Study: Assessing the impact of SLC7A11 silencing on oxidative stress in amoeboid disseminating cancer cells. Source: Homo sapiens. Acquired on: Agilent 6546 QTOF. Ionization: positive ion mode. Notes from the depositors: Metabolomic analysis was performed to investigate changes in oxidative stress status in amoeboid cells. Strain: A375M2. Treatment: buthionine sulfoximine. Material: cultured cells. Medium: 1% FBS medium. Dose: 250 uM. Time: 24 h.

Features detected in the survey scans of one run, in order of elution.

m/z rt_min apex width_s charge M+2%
710.772 3.00 6.6e3 4 - -
302.853 3.00 6.6e3 4 - -
1178.769 3.00 6.5e3 4 - -
854.808 3.00 6.3e3 5 - -
642.786 3.00 6.0e3 4 - -
506.814 3.00 5.8e3 4 - -
106.950 3.00 5.5e3 5 - -
922.795 3.00 5.4e3 4 - -
982.722 3.00 5.1e3 4 - -
990.782 3.00 4.9e3 5 - -
688.786 3.00 4.8e3 5 - -
370.840 3.00 4.7e3 4 - -
438.829 3.00 4.6e3 4 - -
936.784 3.00 4.3e3 4 - -
174.937 3.00 4.2e3 4 - -
574.801 3.00 4.1e3 4 - -
758.753 3.04 7.1e3 3 - -
668.787 3.04 6.0e3 7 - -
202.884 3.04 5.4e3 4 - -
962.718 3.04 4.5e3 5 - -
940.737 3.04 4.1e3 4 - -
288.859 3.05 1.6e4 4 - -
306.869 3.05 1.4e4 3 - -
180.903 3.05 8.5e3 5 - -
244.870 3.07 1.2e4 4 - -
364.829 3.07 5.7e3 3 - -
216.922 3.07 4.9e3 4 - -
256.820 3.17 7.4e3 5 - -
784.436 3.17 6.5e3 4 - -
254.822 3.17 5.4e3 7 - -
782.441 3.17 4.1e3 5 - -
146.981 3.19 8.3e3 11 - -
168.963 3.19 4.8e3 5 - -
285.995 3.19 4.1e3 5 - -
206.054 3.20 2.4e4 4 1 -
180.903 3.20 8.8e3 20 - -
228.036 3.20 4.2e3 6 - -
130.049 3.22 1.2e4 5 - -
186.911 3.22 4.9e3 11 - -
280.846 3.22 4.3e3 10 - -
441.174 3.24 2.0e4 5 1 -
207.013 3.24 4.9e3 6 - -
463.157 3.24 4.7e3 7 - -
199.036 3.25 1.1e4 9 - -
240.099 3.25 9.3e3 9 - -
338.049 3.25 8.6e3 5 - -
553.167 3.25 7.6e3 4 - -
400.049 3.25 7.0e3 5 - -
281.105 3.25 5.1e3 5 - -
164.029 3.27 2.1e4 5 - -
236.991 3.27 5.5e3 7 - -
167.066 3.29 5.8e3 10 - -
383.114 3.29 5.0e3 6 - -
164.128 3.29 4.1e3 6 - -
126.003 3.30 6.4e3 11 - -
471.107 3.30 5.3e3 4 - -
219.026 3.30 5.1e3 11 - -
355.044 3.30 4.4e3 5 - -
333.964 3.32 2.5e4 5 - -
383.040 3.32 1.9e4 5 1 -
355.945 3.32 1.7e4 7 1 -
170.042 3.32 1.6e4 4 - -
524.980 3.32 1.2e4 5 - -
596.038 3.32 1.2e4 5 1 -
446.158 3.32 1.1e4 5 - -
574.056 3.32 1.1e4 4 - -
229.979 3.32 8.6e3 5 - -
462.981 3.32 8.3e3 5 - -
546.961 3.32 8.3e3 5 1 -
284.106 3.32 8.3e3 6 - -
311.981 3.32 8.1e3 4 - -
502.998 3.32 6.7e3 4 - -
468.140 3.32 6.2e3 5 - -
715.994 3.32 6.2e3 4 - -
520.938 3.32 5.3e3 5 - -
433.932 3.32 5.2e3 6 - -
420.995 3.32 5.2e3 4 - -
174.997 3.32 4.8e3 6 - -
329.922 3.32 4.1e3 6 - -
349.937 3.32 4.1e3 5 - -
271.964 3.34 2.4e4 7 1 38
102.055 3.34 1.4e4 5 - -
142.948 3.34 1.3e4 15 - -
399.143 3.34 9.4e3 6 1 -
250.092 3.34 8.0e3 6 - -
212.042 3.34 6.0e3 4 - -
169.058 3.34 4.9e3 13 - -
453.922 3.34 4.5e3 5 - -
644.938 3.34 4.2e3 5 - -
254.185 3.35 1.1e4 5 1 -
136.048 3.35 8.1e3 5 - -
413.904 3.35 5.4e3 7 - -
611.023 3.37 8.2e3 8 1 -
633.005 3.37 6.0e3 7 1 -
140.068 3.37 4.7e3 7 - -
222.887 3.37 4.2e3 9 - -
108.044 3.40 6.0e3 6 - -
125.047 3.42 9.7e3 6 - -
110.060 3.42 7.0e3 10 - -
138.082 3.42 5.3e3 8 - -
